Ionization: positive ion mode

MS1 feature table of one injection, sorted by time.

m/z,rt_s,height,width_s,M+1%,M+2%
102.096,651,7.9e0,7,-,-
126.970,651,7.1e0,6,-,-
189.924,652,8.1e0,10,-,-
124.958,652,7.1e0,13,-,-
185.928,653,1.4e1,6,-,-
149.027,653,6.1e0,6,-,-
250.872,654,1.5e1,12,-,-
100.958,654,1.5e1,11,-,-
114.960,655,1.5e1,11,-,-
391.281,655,1.3e1,36,-,-
108.964,655,1.1e1,16,-,-
211.430,655,9.1e0,10,-,-
128.948,655,9.1e0,10,-,-
130.966,655,7.1e0,4,-,-
100.624,655,4.1e0,8,-,-
113.016,656,1.5e1,10,-,-
183.931,656,1.0e1,5,-,-
291.892,657,1.6e1,8,-,-
109.970,658,1.2e1,30,-,-
172.989,658,5.1e0,11,-,-
100.383,658,4.4e0,9,-,-
102.007,659,8.1e0,8,-,-
185.923,660,1.5e1,10,-,-
297.082,660,1.4e1,10,-,-
112.515,660,1.0e1,10,-,-
295.878,662,1.2e1,9,-,-
109.515,662,5.1e0,9,-,-
223.993,663,1.0e1,8,-,-
181.924,664,1.5e1,8,-,-
252.861,664,1.2e1,10,-,-
108.962,664,1.1e1,10,-,-
178.990,665,1.2e1,12,-,-
153.962,666,1.4e1,8,-,-
223.987,667,1.1e1,8,-,-
126.967,667,9.1e0,10,-,-
124.960,668,8.9e0,10,-,-
295.883,669,1.1e1,6,-,-
391.292,669,9.8e0,12,-,-
479.292,669,4.1e0,7,-,-
109.513,670,7.1e0,6,-,-
128.034,670,7.1e0,21,-,-
457.177,671,1.0e1,6,-,-
146.960,671,7.1e0,8,-,-
296.889,671,4.1e0,9,-,-
456.684,672,1.5e1,10,-,-
113.014,673,1.2e1,7,-,-
246.886,673,5.1e0,7,-,-
250.862,674,1.5e1,15,-,-
144.965,674,8.7e0,6,-,-
189.932,674,8.4e0,7,-,-
159.965,674,8.1e0,13,-,-
281.859,674,4.1e0,7,-,-
179.068,675,1.0e1,7,-,-
102.509,675,7.2e0,12,-,-
125.964,676,1.4e1,14,-,-
185.928,676,1.4e1,7,-,-
153.126,677,1.1e1,14,-,-
184.923,677,1.0e1,15,-,-
153.958,677,9.1e0,8,-,-
130.968,677,8.1e0,24,-,-
101.071,680,1.6e1,32,-,-
111.520,680,1.6e1,7,-,-
112.515,680,1.2e1,5,-,-
181.924,680,1.0e1,5,-,-
108.514,683,9.9e0,9,-,-
306.894,683,7.8e0,8,-,-
109.514,683,7.1e0,10,-,-
159.974,684,6.1e0,8,-,-
114.963,685,1.6e1,13,-,-
108.960,685,1.1e1,9,-,-
161.971,685,7.1e0,5,-,-
392.283,685,4.1e0,7,-,-
119.962,686,1.0e1,6,-,-
284.914,686,9.1e0,10,-,-
155.971,686,8.1e0,15,-,-
188.976,686,6.1e0,10,-,-
178.992,688,1.2e1,10,-,-
391.282,688,1.0e1,6,-,-
126.974,688,5.1e0,11,-,-
685.283,688,5.1e0,8,-,-
291.890,689,1.6e1,20,-,-
520.337,689,1.5e1,7,-,-
171.151,689,6.1e0,14,-,-
482.820,689,4.1e0,5,-,-
181.930,690,1.7e1,13,-,-
250.862,690,1.4e1,11,-,-
313.910,690,9.1e0,7,-,-
189.923,691,8.1e0,8,-,-
283.852,691,7.1e0,6,-,-
146.960,692,9.1e0,12,-,-
153.127,693,9.1e0,11,-,-
241.886,694,1.6e1,9,-,-
293.885,694,1.3e1,8,-,-
179.074,695,7.1e0,8,-,-
100.082,695,5.1e0,20,-,-
297.076,697,1.4e1,7,-,-
112.970,697,7.1e0,5,-,-
124.962,698,8.8e0,17,-,-
114.076,699,4.1e0,6,-,-
100.384,699,3.7e0,9,-,-
